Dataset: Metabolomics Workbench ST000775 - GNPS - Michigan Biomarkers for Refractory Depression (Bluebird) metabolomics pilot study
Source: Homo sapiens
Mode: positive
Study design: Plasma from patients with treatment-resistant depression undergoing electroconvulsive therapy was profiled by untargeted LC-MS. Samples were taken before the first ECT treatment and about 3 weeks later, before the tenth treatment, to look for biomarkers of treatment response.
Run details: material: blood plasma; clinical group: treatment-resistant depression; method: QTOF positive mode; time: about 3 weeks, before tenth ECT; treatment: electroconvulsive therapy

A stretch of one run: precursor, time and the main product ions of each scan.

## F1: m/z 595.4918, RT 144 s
279.234:14 375.360:10 391.352:15 401.190:22 401.210:12 405.374:17 429.369:10 463.378:9 542.472:9 559.466:79 560.473:76 577.481:100 578.492:15 595.489:71

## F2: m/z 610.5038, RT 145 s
277.216:6 279.231:37 295.226:6 313.237:5 389.331:6 403.356:24 461.360:5 463.368:4 521.432:4 539.455:6 557.453:42 575.461:100 593.475:93 610.501:32

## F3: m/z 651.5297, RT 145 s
59.062:9 86.098:1 104.104:2 184.073:32 185.060:1 185.079:6 195.037:2 395.082:1 457.319:6 546.344:4 547.371:5 593.463:10 649.332:5 651.529:100

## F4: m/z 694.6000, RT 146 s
100.113:13 184.069:5 253.246:3 407.263:1 524.382:2 546.344:2 579.531:94 595.497:2 633.442:1 634.383:2 634.442:30 636.427:6 677.517:2 694.595:100

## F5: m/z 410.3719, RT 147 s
59.062:22 71.086:3 113.137:3 115.071:4 121.026:3 133.089:3 149.023:100 167.034:8 261.144:4 279.161:14 375.326:6 393.207:3 393.231:31 393.320:11

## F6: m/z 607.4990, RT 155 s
59.062:14 195.036:15 325.203:27 327.186:6 355.215:9 413.270:12 487.316:5 547.236:5 549.354:10 589.439:10 590.301:4 590.449:16 605.432:4 607.495:100

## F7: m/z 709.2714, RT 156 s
146.875:1 217.022:2 232.984:7 324.908:16 342.920:3 427.014:96 445.008:3 445.030:8 515.245:3 589.451:1 649.163:2 649.414:2 651.459:3 709.264:100

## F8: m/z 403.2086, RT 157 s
129.020:2 195.038:2 209.078:7 228.204:2 321.207:4 321.222:3 342.984:6 343.195:15 343.248:1 361.203:4 385.300:3 386.292:2 387.808:3 403.214:100

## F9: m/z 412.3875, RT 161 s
59.063:56 100.113:16 148.887:12 217.015:35 218.022:29 232.982:18 293.008:18 311.016:8 352.043:10 377.342:25 395.317:8 395.352:9 410.754:7 412.392:100

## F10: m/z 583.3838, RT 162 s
163.113:2 195.035:14 203.140:2 219.174:100 371.051:11 389.064:4 454.236:1 510.288:2 527.190:1 565.087:4 566.335:1 583.384:52

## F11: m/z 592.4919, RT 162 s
265.220:3 277.216:2 279.232:9 291.232:4 389.346:7 403.356:16 445.333:3 461.357:7 475.383:8 521.432:7 539.445:13 557.454:100 575.466:72 592.487:23

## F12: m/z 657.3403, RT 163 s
525.184:2 527.187:3 528.191:6 581.247:7 582.252:4 583.245:9 584.249:31 637.307:14 638.308:13 639.310:5 640.315:100 654.344:1 655.337:2 657.339:21

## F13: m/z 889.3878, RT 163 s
59.063:8 195.036:27 252.279:2 253.089:100 695.355:27 829.321:1 831.318:3 889.390:20

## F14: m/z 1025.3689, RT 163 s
116.969:3 195.036:86 204.991:2 371.053:100 387.836:3 389.068:99 659.282:3 831.340:11 831.505:5 1025.356:25

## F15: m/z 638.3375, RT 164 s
337.023:8 338.028:4 393.084:5 394.091:6 469.118:2 470.122:5 525.183:8 526.184:28 581.243:16 582.247:100 621.308:5 636.260:2

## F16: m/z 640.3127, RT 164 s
337.036:3 446.256:6 472.128:3 526.184:3 527.200:6 528.194:14 582.246:10 583.238:12 583.272:5 584.259:40 605.536:6 623.302:4 623.330:4 640.320:100

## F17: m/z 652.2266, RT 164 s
59.064:17 177.111:10 184.079:100 186.076:10

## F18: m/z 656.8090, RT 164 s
337.026:3 525.183:5 526.183:4 527.186:10 581.242:16 582.251:12 583.250:41 584.254:5 637.303:49 638.292:3 639.312:100 640.315:14 654.336:5 656.811:11

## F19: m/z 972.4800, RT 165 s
525.181:3 581.241:14 635.276:1 637.305:100 638.304:2 638.326:1 654.335:21 972.487:16

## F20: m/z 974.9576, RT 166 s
525.171:3 581.242:18 637.304:100 637.354:5 638.304:11 639.315:3 640.313:4 640.343:3 654.314:5 654.340:14 659.286:93 660.303:3 966.437:3 974.964:52

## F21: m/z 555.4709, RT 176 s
59.062:23 207.031:8 223.063:13 224.061:13 267.004:9 268.001:10 281.048:11 355.069:15 356.074:42 371.103:29 372.100:56 390.978:8 538.148:10 555.467:100

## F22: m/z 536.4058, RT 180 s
100.113:2 104.104:3 184.076:7 281.050:13 347.299:3 415.037:4 503.091:4 519.130:4 536.404:100

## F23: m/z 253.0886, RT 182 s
59.063:41 88.937:3 114.952:3 116.968:84 134.978:6 152.989:3 195.036:100 253.090:12

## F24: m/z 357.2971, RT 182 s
59.063:33 107.087:6 171.121:21 219.174:16 340.355:100

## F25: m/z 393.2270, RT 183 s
59.065:3 121.021:4 149.021:12 166.103:3 195.030:12 292.198:6 302.186:14 375.315:4 376.261:100 376.337:6 393.232:8

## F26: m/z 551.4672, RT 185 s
195.036:20 247.203:14 265.202:5 279.225:51 391.325:17 491.199:13 515.436:16 515.468:26 533.432:20 533.467:92 551.468:100

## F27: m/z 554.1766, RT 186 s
73.047:5 207.031:17 223.065:37 225.044:3 266.999:25 281.048:28 315.088:3 341.017:4 355.070:99 371.099:100 519.140:5 519.444:5 537.143:11 554.173:26

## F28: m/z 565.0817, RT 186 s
59.061:1 116.967:3 195.035:25 252.950:1 268.953:4 295.011:2 310.310:2 310.991:6 329.006:17 338.907:2 353.048:3 371.053:100 507.315:2 565.082:7

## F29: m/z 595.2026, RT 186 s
59.063:19 279.228:13 280.231:7 297.245:13 391.356:9 392.357:8 401.197:17 418.362:10 542.461:29 559.463:12 560.477:100 577.491:22 578.488:46 595.198:43

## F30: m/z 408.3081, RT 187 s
81.018:15 149.023:17 195.122:12 206.150:13 221.173:70 222.189:15 250.176:100 266.175:38 362.301:22 362.341:15 391.330:10 406.285:14 406.299:12 408.311:89
